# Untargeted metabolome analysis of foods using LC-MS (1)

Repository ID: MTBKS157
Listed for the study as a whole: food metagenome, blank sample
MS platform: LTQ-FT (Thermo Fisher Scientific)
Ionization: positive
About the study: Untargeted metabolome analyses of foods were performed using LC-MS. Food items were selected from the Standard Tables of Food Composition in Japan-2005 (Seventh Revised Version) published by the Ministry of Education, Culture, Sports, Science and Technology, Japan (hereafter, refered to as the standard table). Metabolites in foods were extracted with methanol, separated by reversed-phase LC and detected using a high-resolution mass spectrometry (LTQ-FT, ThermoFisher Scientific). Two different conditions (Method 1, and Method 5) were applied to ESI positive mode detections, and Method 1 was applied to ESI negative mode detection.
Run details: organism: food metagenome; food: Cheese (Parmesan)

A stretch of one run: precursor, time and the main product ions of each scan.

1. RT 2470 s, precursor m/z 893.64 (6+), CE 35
over 25%: 877.88
up to 25%: 751.47 / 833.18 / 874.88 / 902.96 / 922.53 / 923.28 / 1003.00 / 1003.81 / 1110.37

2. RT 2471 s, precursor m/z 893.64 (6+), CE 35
over 25%: 877.91
up to 25%: 751.46 / 833.06 / 874.67 / 903.02 / 918.82 / 922.56 / 1003.05 / 1111.13 / 1957.49

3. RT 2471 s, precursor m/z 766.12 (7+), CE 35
over 25%: 752.67 / 1987.46
up to 25%: 749.97 / 751.42 / 879.67 / 883.08 / 899.36 / 903.03 / 1003.09 / 1868.33

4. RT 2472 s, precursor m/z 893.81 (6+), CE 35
over 25%: 877.78 / 922.56
up to 25%: 751.51 / 874.80 / 902.97 / 1003.03 / 1110.56 / 1947.17 / 1989.72 / 1998.71

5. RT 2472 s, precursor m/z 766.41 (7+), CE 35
over 25%: 752.63
up to 25%: 749.96 / 883.15 / 902.80 / 1889.57 / 1940.70 / 1946.83 / 1970.52 / 1986.67 / 1989.89

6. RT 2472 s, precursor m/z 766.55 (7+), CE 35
over 25%: 752.73
up to 25%: 749.99 / 751.97 / 802.68 / 883.22 / 902.73 / 1848.15 / 1973.99 / 1991.36 / 1997.16

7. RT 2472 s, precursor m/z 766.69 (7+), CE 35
over 25%: 752.76
up to 25%: 749.74 / 750.35 / 883.22 / 903.00 / 1932.47 / 1933.86 / 1953.15 / 1972.84 / 1983.95

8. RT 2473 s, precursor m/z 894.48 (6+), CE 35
over 25%: 877.90
up to 25%: 751.46 / 833.23 / 874.66 / 903.06 / 922.47 / 923.12 / 1003.03 / 1110.87 / 1970.21

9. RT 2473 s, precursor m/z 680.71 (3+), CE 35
over 25%: 583.06 / 818.79 / 874.04 / 874.71 / 882.81
up to 25%: 589.02 / 635.61 / 790.03 / 790.70 / 1960.79

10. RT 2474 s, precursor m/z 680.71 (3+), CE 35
over 25%: 582.98 / 790.24 / 818.71 / 874.27 / 882.78
up to 25%: 589.01 / 635.60 / 1926.21 / 1971.48 / 1983.57

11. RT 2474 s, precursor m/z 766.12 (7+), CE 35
over 25%: 752.61
up to 25%: 750.03 / 751.45 / 883.34 / 902.72 / 978.33 / 1003.27 / 1870.10 / 1984.11 / 1988.26

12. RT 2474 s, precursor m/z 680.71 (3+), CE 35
over 25%: 583.13 / 589.07 / 790.29 / 818.86 / 874.33 / 882.85
up to 25%: 635.70 / 819.81 / 875.16 / 883.68

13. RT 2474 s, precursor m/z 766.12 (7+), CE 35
over 25%: 752.69
up to 25%: 750.12 / 751.53 / 883.18 / 903.02 / 1909.32 / 1911.62 / 1982.09 / 1985.76 / 1990.78

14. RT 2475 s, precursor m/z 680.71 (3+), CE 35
over 25%: 583.10 / 589.02 / 635.62 / 790.24 / 818.56 / 819.19 / 874.34 / 882.81
up to 25%: 883.72 / 1935.35

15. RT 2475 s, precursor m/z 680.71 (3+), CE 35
over 25%: 582.88 / 790.25 / 818.74 / 873.97 / 874.58 / 882.76
up to 25%: 588.84 / 635.44 / 1959.26 / 1975.57

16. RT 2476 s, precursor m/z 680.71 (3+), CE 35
over 25%: 583.10 / 589.00 / 790.36 / 818.80 / 874.02 / 874.81 / 882.88
up to 25%: 635.67 / 819.72 / 883.82

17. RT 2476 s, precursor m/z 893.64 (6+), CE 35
over 25%: 877.96 / 922.67
up to 25%: 751.42 / 833.10 / 874.91 / 1003.04 / 1003.72 / 1110.44 / 1946.99 / 1958.75

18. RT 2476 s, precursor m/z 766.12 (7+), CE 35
over 25%: 752.68
up to 25%: 733.29 / 750.07 / 751.48 / 802.94 / 883.44 / 902.62 / 903.30 / 1981.45 / 1989.72

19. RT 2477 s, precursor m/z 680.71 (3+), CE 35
over 25%: 583.00 / 790.27 / 818.51 / 819.23 / 874.33 / 882.94
up to 25%: 589.03 / 635.45 / 636.11 / 1975.08

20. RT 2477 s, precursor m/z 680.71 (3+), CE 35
over 25%: 582.99 / 790.22 / 818.75 / 874.26 / 882.81
up to 25%: 588.88 / 635.51 / 1771.17 / 1973.80 / 1984.60

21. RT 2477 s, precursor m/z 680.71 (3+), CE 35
over 25%: 583.08 / 589.02 / 790.31 / 818.76 / 819.70 / 874.27 / 882.55 / 883.29
up to 25%: 635.78 / 875.15

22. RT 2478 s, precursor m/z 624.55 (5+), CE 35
over 25%: 568.60 / 588.82 / 757.19 / 757.85 / 790.67
up to 25%: 425.99 / 697.42 / 714.08 / 751.68 / 1993.16

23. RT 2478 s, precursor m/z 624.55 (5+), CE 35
over 25%: 588.76 / 757.63
up to 25%: 568.58 / 697.29 / 713.98 / 751.75 / 790.49 / 981.04 / 1966.84 / 1995.79

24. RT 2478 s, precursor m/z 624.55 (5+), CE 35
over 25%: 568.54 / 588.80 / 757.48 / 758.13 / 790.70 / 1991.85
up to 25%: 426.01 / 697.26 / 713.89 / 980.98

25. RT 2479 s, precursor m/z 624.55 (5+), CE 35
over 25%: 568.50 / 588.71 / 757.65 / 1994.52
up to 25%: 697.21 / 714.06 / 725.33 / 790.60 / 981.05 / 1984.38

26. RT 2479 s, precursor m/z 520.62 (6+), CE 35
over 25%: 552.03 / 596.03 / 596.85 / 606.35 / 1992.19 / 1999.74
up to 25%: 531.77 / 643.94 / 652.77 / 1966.94

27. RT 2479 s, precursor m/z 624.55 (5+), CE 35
over 25%: 568.51 / 588.70 / 757.58
up to 25%: 697.01 / 714.07 / 790.32 / 790.97 / 1983.69 / 1994.58 / 1999.75

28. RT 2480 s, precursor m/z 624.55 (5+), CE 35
over 25%: 568.37 / 588.81 / 757.41 / 758.07 / 790.61
up to 25%: 697.22 / 714.05 / 735.78 / 981.35 / 1997.61

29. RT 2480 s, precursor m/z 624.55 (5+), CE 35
over 25%: 588.75 / 757.62
up to 25%: 568.43 / 696.94 / 697.83 / 714.03 / 751.57 / 790.56 / 981.44 / 1884.85

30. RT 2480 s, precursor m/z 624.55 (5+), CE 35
over 25%: 568.59 / 588.81 / 757.44 / 758.12 / 790.68 / 1999.59
up to 25%: 697.02 / 713.95 / 980.87 / 1992.48

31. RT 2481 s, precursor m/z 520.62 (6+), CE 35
over 25%: 551.92 / 596.27 / 597.23 / 606.36
up to 25%: 531.69 / 568.55 / 587.20 / 643.92 / 827.38 / 1929.58

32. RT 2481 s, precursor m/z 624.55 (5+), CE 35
over 25%: 568.52 / 588.82 / 757.66
up to 25%: 697.02 / 697.93 / 713.96 / 751.59 / 790.60 / 981.42 / 1936.12

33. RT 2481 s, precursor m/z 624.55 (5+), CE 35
over 25%: 588.67 / 757.56 / 1945.81 / 1979.98
up to 25%: 568.42 / 697.30 / 713.98 / 790.55 / 980.99 / 1932.78

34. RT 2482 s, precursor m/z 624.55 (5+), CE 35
over 25%: 568.51 / 588.77 / 757.72
up to 25%: 425.71 / 697.70 / 713.87 / 790.38 / 981.00 / 1962.39 / 1992.21

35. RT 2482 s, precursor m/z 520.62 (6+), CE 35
over 25%: 552.00 / 596.29 / 597.22 / 606.43
up to 25%: 531.71 / 587.19 / 644.51 / 652.83 / 827.20 / 1987.31

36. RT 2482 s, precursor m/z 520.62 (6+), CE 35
over 25%: 531.71 / 552.08 / 587.22 / 596.00 / 596.97 / 606.06 / 606.74 / 643.87 / 652.70 / 1981.18

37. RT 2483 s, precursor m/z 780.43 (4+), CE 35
over 25%: 735.76 / 751.43 / 790.95 / 937.44 / 938.07 / 951.52 / 957.27 / 1030.44 / 1954.71 / 1992.43

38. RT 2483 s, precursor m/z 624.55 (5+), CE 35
over 25%: 588.70 / 757.60 / 1995.03
up to 25%: 568.51 / 697.34 / 713.94 / 751.48 / 790.34 / 1947.06 / 1991.80

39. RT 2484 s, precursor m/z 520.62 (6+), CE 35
over 25%: 551.92 / 595.94 / 596.58 / 597.21 / 606.45
up to 25%: 531.65 / 587.17 / 644.11 / 652.58 / 827.29

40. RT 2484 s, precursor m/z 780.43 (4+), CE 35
over 25%: 730.05 / 735.68 / 751.48 / 752.52 / 937.75 / 951.39 / 957.29 / 1030.20 / 1030.89 / 1989.79

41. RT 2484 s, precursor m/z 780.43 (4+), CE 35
over 25%: 730.15 / 735.58 / 751.47 / 752.47 / 790.50 / 937.71 / 951.45 / 957.39 / 1030.06 / 1977.69

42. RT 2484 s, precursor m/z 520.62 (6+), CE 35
over 25%: 551.95 / 596.20 / 597.02 / 606.38 / 644.01
up to 25%: 531.56 / 587.15 / 652.76 / 827.34 / 908.78

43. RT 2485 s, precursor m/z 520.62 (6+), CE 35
over 25%: 551.97 / 595.98 / 596.68 / 606.41
up to 25%: 531.71 / 587.29 / 597.41 / 652.57 / 827.28 / 908.88

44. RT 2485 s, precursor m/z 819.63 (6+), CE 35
over 25%: 583.03 / 620.75 / 650.74 / 867.35 / 905.62 / 916.10 / 924.89 / 965.30 / 1018.65 / 1022.05

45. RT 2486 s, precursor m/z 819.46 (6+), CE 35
over 25%: 620.77 / 650.69 / 916.26 / 924.56 / 925.21 / 965.02 / 965.65 / 998.31 / 1018.36 / 1022.02

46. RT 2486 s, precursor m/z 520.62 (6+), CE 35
over 25%: 551.97 / 595.97 / 596.77 / 606.38
up to 25%: 531.62 / 568.39 / 587.27 / 597.67 / 643.94 / 827.28

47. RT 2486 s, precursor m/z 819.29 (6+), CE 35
over 25%: 650.73 / 905.63 / 916.34 / 924.57 / 925.24 / 965.23 / 998.41 / 1018.35 / 1022.04 / 1056.02

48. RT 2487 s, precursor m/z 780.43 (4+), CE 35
over 25%: 735.63 / 751.53 / 752.58 / 790.71 / 937.50 / 938.20 / 951.31 / 1030.84 / 1907.99 / 1963.87

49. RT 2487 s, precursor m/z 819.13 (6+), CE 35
over 25%: 620.82 / 650.76 / 905.69 / 916.37 / 924.90 / 965.34 / 998.28 / 1018.63 / 1022.19 / 1056.05

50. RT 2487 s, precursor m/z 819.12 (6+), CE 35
over 25%: 583.01 / 647.19 / 905.80 / 916.32 / 924.92 / 965.35 / 998.43 / 1018.35 / 1021.86 / 1056.09

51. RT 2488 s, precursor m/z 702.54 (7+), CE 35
over 25%: 535.72 / 583.11 / 617.22 / 646.98 / 647.69 / 724.83 / 802.76 / 905.69 / 924.89 / 965.36

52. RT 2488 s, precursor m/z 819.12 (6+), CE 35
over 25%: 583.17 / 620.98 / 905.91 / 916.07 / 924.92 / 960.27 / 965.39 / 1018.46 / 1021.99 / 1056.13

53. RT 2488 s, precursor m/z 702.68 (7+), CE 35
over 25%: 583.09 / 616.94 / 620.79 / 646.96 / 647.68 / 724.89 / 802.85 / 905.68 / 924.61 / 925.33

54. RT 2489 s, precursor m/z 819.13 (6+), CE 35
over 25%: 583.13 / 650.77 / 905.77 / 916.35 / 924.85 / 965.65 / 1018.18 / 1022.21 / 1056.47 / 1961.79

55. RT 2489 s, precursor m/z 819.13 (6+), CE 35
over 25%: 650.76 / 905.75 / 916.15 / 924.87 / 965.66 / 998.42 / 1018.35 / 1022.11 / 1056.01 / 1937.14

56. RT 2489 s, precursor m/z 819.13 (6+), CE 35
over 25%: 583.02 / 620.84 / 916.14 / 924.84 / 925.73 / 965.19 / 998.44 / 1018.73 / 1022.12 / 1996.96

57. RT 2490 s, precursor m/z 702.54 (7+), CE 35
over 25%: 549.98 / 583.10 / 617.08 / 620.78 / 647.17 / 725.05 / 802.80 / 905.71 / 924.85 / 965.32

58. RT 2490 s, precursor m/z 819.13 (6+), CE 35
over 25%: 583.15 / 620.63 / 905.71 / 916.25 / 924.56 / 925.34 / 965.35 / 1018.46 / 1021.98 / 1056.02

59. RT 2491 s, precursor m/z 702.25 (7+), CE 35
over 25%: 550.07 / 583.01 / 617.11 / 647.25 / 724.88 / 802.73 / 905.78 / 924.60 / 925.39 / 1978.18

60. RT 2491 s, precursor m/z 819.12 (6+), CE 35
over 25%: 583.12 / 620.61 / 905.84 / 916.34 / 924.60 / 925.39 / 965.33 / 998.37 / 1022.10 / 1056.01

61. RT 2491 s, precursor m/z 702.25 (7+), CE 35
over 25%: 535.70 / 550.09 / 583.09 / 620.78 / 647.29 / 724.82 / 802.52 / 905.71 / 924.80 / 925.73

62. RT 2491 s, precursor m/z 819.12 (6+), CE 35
over 25%: 583.02 / 620.80 / 905.70 / 916.17 / 924.86 / 965.56 / 998.38 / 1018.31 / 1022.00 / 1056.32

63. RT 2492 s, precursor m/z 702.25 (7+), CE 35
over 25%: 535.63 / 550.02 / 583.08 / 617.06 / 647.25 / 725.04 / 802.78 / 905.79 / 924.88 / 1996.10

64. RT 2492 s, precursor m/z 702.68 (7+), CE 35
over 25%: 550.07 / 582.86 / 620.81 / 646.98 / 647.75 / 724.78 / 802.52 / 905.53 / 924.80 / 1956.43

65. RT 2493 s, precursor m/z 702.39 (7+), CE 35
over 25%: 535.61 / 583.00 / 647.15 / 724.73 / 802.80 / 905.76 / 916.43 / 925.30 / 1022.03 / 1987.80

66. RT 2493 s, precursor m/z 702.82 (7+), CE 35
over 25%: 535.70 / 549.99 / 583.14 / 617.02 / 647.27 / 725.09 / 802.74 / 905.67 / 924.82 / 1966.50

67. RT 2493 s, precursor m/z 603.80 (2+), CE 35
over 25%: 415.25 / 792.36 / 1002.48
up to 25%: 546.49 / 585.85 / 594.93 / 669.18 / 774.41 / 876.41 / 1005.58

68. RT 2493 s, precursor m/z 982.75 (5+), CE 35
over 25%: 647.31 / 1022.13 / 1103.51 / 1206.93 / 1207.61 / 1264.21 / 1930.16 / 1953.03
up to 25%: 1014.73 / 1056.52

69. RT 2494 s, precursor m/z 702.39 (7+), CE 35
over 25%: 535.62 / 549.97 / 582.95 / 646.98 / 647.70 / 724.80 / 802.78 / 905.76 / 924.59 / 1961.22

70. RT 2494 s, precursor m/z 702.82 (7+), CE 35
over 25%: 549.90 / 583.12 / 617.05 / 620.74 / 647.19 / 725.05 / 802.76 / 905.72 / 924.81 / 1967.20

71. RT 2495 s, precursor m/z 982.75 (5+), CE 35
over 25%: 647.28 / 1014.76 / 1022.24 / 1103.54 / 1206.97 / 1207.73 / 1263.82 / 1936.49 / 1978.81
up to 25%: 1958.33

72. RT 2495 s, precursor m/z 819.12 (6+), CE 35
over 25%: 583.12 / 620.73 / 905.62 / 916.34 / 924.89 / 965.48 / 1018.79 / 1022.21 / 1056.12 / 1983.06

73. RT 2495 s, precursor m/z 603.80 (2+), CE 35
over 25%: 415.28 / 792.41 / 1002.51
up to 25%: 546.28 / 586.03 / 594.84 / 669.13 / 774.42 / 876.48 / 1005.59

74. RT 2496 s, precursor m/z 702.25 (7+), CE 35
over 25%: 550.00 / 583.14 / 617.06 / 620.81 / 647.15 / 724.79 / 802.78 / 905.76 / 916.30 / 924.81

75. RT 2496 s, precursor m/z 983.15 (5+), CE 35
over 25%: 647.21 / 1103.40 / 1207.53
up to 25%: 924.77 / 965.41 / 1014.59 / 1022.01 / 1206.66 / 1263.69 / 1955.82

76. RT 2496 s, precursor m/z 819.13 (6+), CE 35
over 25%: 583.17 / 620.83 / 650.71 / 916.28 / 924.88 / 925.82 / 965.42 / 1022.04 / 1056.14 / 1960.14

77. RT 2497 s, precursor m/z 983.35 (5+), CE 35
over 25%: 647.03 / 647.71 / 1014.69 / 1022.13 / 1103.48 / 1206.57 / 1207.38 / 1263.87 / 1964.66
up to 25%: 1165.46

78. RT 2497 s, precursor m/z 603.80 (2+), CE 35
over 25%: 415.24 / 669.14 / 792.41 / 1002.48
up to 25%: 546.33 / 594.87 / 661.47 / 774.33 / 876.56 / 1005.58

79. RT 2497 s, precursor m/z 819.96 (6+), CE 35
over 25%: 583.09 / 647.22 / 650.85 / 905.76 / 916.16 / 916.85 / 924.89 / 965.35 / 998.47 / 1022.10

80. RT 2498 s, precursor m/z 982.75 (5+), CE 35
over 25%: 647.17 / 1014.62 / 1022.25 / 1103.55 / 1206.82 / 1207.55 / 1263.96 / 1994.67
up to 25%: 957.69 / 1947.83

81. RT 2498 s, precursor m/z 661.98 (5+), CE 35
over 25%: 632.82 / 636.33 / 719.74 / 725.72 / 734.58 / 790.54 / 795.16 / 795.98 / 1944.86
up to 25%: 791.17

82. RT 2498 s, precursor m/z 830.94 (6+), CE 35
over 25%: 790.38 / 811.79 / 814.86 / 1944.56
up to 25%: 774.09 / 780.88 / 873.41 / 908.88 / 910.66 / 928.48

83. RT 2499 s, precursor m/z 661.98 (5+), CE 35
over 25%: 632.82 / 636.28 / 719.61 / 734.67 / 763.33 / 795.03 / 795.68 / 1991.08
up to 25%: 641.04 / 738.61

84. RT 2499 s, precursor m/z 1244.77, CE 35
over 25%: 1058.76 / 1091.24 / 1092.39 / 1095.59
up to 25%: 1040.45 / 1054.53 / 1093.15 / 1115.02 / 1123.91 / 1144.68

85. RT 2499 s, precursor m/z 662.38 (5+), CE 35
over 25%: 632.85 / 636.37 / 734.63 / 763.42 / 790.90 / 795.25 / 796.16 / 1971.58
up to 25%: 805.67 / 1989.10

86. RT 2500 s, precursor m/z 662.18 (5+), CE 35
over 25%: 632.62 / 636.26 / 641.16 / 719.62 / 734.59 / 790.61 / 795.33 / 811.69 / 1930.60
up to 25%: 709.86

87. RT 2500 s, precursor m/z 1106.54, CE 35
over 25%: 1058.68 / 1092.27 / 1092.93
up to 25%: 977.04 / 1013.41 / 1054.40 / 1086.79 / 1088.35 / 1089.54 / 1091.11

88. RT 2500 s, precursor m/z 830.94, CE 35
over 25%: 780.75 / 790.43 / 811.77 / 814.76
up to 25%: 774.02 / 794.42 / 805.73 / 808.75 / 817.65 / 818.62

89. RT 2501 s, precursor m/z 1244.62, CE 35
over 25%: 1058.66 / 1090.98 / 1092.37 / 1095.54 / 1114.98 / 1144.77 / 1207.64
up to 25%: 1020.40 / 1193.13 / 1194.07

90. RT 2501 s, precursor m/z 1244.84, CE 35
over 25%: 1040.46 / 1058.90 / 1092.08 / 1092.75 / 1095.48 / 1096.10 / 1115.27 / 1144.57 / 1207.84 / 1217.20

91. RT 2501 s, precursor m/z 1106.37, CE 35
over 25%: 1046.61 / 1092.44
up to 25%: 872.52 / 889.46 / 922.77 / 971.94 / 1005.64 / 1021.47 / 1068.29 / 1072.21

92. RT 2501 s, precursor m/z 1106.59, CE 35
over 25%: 1058.71 / 1092.39
up to 25%: 806.06 / 939.74 / 1013.24 / 1040.87 / 1074.88 / 1088.64 / 1091.37 / 1093.36

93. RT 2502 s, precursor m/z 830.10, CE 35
over 25%: 780.64 / 814.35
up to 25%: 601.24 / 700.48 / 706.20 / 790.07 / 796.45 / 802.54 / 805.50 / 811.52

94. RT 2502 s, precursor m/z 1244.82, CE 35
over 25%: 1040.51 / 1058.73 / 1091.70 / 1092.52 / 1095.27 / 1095.92 / 1115.04 / 1144.27 / 1215.63 / 1216.83

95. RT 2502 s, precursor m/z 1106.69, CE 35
over 25%: 1091.25 / 1092.36
up to 25%: 939.28 / 969.70 / 1058.44 / 1059.08 / 1086.95 / 1088.83 / 1089.80 / 1093.06

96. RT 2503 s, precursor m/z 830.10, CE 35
over 25%: 720.24 / 778.63 / 785.80 / 790.16 / 794.54 / 805.86 / 811.25 / 814.48 / 818.57 / 820.77

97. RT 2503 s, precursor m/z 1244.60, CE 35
over 25%: 1054.20 / 1058.71 / 1091.37 / 1092.42 / 1095.39 / 1114.71 / 1128.02
up to 25%: 1193.11 / 1207.61 / 1216.89

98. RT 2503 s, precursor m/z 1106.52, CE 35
over 25%: 1058.63 / 1059.34 / 1091.09 / 1092.09 / 1092.90
up to 25%: 913.16 / 939.49 / 977.15 / 1054.13 / 1089.36

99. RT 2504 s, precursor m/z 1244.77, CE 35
over 25%: 1058.84 / 1091.87 / 1092.62 / 1095.10 / 1095.81 / 1207.92
up to 25%: 1026.89 / 1090.97 / 1128.16 / 1192.91

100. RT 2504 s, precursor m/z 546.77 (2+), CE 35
over 25%: 415.28 / 678.42 / 888.50
up to 25%: 188.08 / 205.00 / 528.85 / 660.45 / 679.38 / 748.32 / 876.46

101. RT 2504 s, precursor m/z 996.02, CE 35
over 25%: 806.01 / 873.38 / 876.68 / 899.18 / 910.37 / 911.23 / 939.59 / 941.57 / 972.00 / 977.24

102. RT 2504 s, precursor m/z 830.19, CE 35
over 25%: 778.22 / 780.58 / 797.10 / 805.99
up to 25%: 732.96 / 757.09 / 758.19 / 781.32 / 796.47 / 815.54

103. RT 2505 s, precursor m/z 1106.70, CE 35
over 25%: 1092.46
up to 25%: 805.72 / 910.59 / 977.66 / 1004.67 / 1058.68 / 1059.42 / 1085.21 / 1088.98 / 1091.22

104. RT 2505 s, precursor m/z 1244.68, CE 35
over 25%: 1040.44 / 1058.95 / 1091.40 / 1092.55 / 1095.58 / 1115.18 / 1193.67
up to 25%: 1054.55 / 1128.50 / 1217.03

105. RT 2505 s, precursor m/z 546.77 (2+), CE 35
over 25%: 415.27 / 678.36 / 888.49
up to 25%: 188.12 / 204.94 / 529.17 / 660.34 / 679.47 / 748.20 / 876.48

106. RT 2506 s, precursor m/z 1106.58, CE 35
over 25%: 1058.70 / 1092.29
up to 25%: 977.35 / 1026.76 / 1054.33 / 1084.93 / 1085.78 / 1088.91 / 1090.96 / 1093.19

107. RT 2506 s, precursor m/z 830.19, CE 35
over 25%: 733.26 / 757.95 / 778.14 / 780.85 / 790.27 / 797.30 / 805.73 / 815.60

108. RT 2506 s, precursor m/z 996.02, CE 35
over 25%: 805.59 / 847.27 / 910.49 / 929.36 / 939.36 / 941.44 / 970.25 / 975.86 / 977.16
up to 25%: 806.35

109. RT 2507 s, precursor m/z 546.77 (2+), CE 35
over 25%: 415.29 / 678.35 / 888.51
up to 25%: 188.09 / 204.98 / 528.83 / 660.41 / 679.34 / 748.34 / 876.58

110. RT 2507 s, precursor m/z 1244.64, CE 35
over 25%: 1058.75 / 1091.10 / 1092.30 / 1095.72 / 1194.02 / 1217.05
up to 25%: 1040.35 / 1054.43 / 1115.22 / 1144.25

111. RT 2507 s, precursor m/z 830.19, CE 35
over 25%: 735.48 / 750.08 / 753.59 / 757.79 / 778.22 / 780.59 / 785.70 / 794.65 / 811.49 / 815.91

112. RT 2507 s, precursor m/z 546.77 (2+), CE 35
over 25%: 415.31 / 678.38 / 679.36 / 888.47
up to 25%: 205.05 / 416.30 / 529.18 / 537.83 / 876.47 / 889.57

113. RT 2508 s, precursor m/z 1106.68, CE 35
over 25%: 1092.45
up to 25%: 977.23 / 1026.81 / 1058.13 / 1058.82 / 1059.66 / 1088.50 / 1090.95 / 1091.63 / 1093.56

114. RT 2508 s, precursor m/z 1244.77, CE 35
over 25%: 1058.74 / 1092.38 / 1095.64 / 1193.78
up to 25%: 1054.59 / 1091.26 / 1115.03 / 1144.65 / 1208.43 / 1217.65

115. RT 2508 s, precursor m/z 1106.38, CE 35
over 25%: 1054.79 / 1057.90 / 1058.81 / 1088.01 / 1091.15 / 1092.20 / 1092.98
up to 25%: 1082.23 / 1085.54 / 1089.17

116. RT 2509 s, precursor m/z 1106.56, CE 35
over 25%: 1058.61 / 1090.81 / 1092.19
up to 25%: 970.64 / 1026.51 / 1054.44 / 1085.38 / 1089.01 / 1092.99 / 1093.84

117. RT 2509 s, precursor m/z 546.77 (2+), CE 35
over 25%: 415.25 / 678.40 / 888.45
up to 25%: 204.99 / 416.27 / 529.01 / 537.79 / 679.38 / 876.51 / 889.60

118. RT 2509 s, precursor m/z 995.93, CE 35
over 25%: 805.76 / 873.41 / 876.56 / 910.13 / 910.78 / 929.44 / 939.89 / 941.10 / 969.95 / 971.44
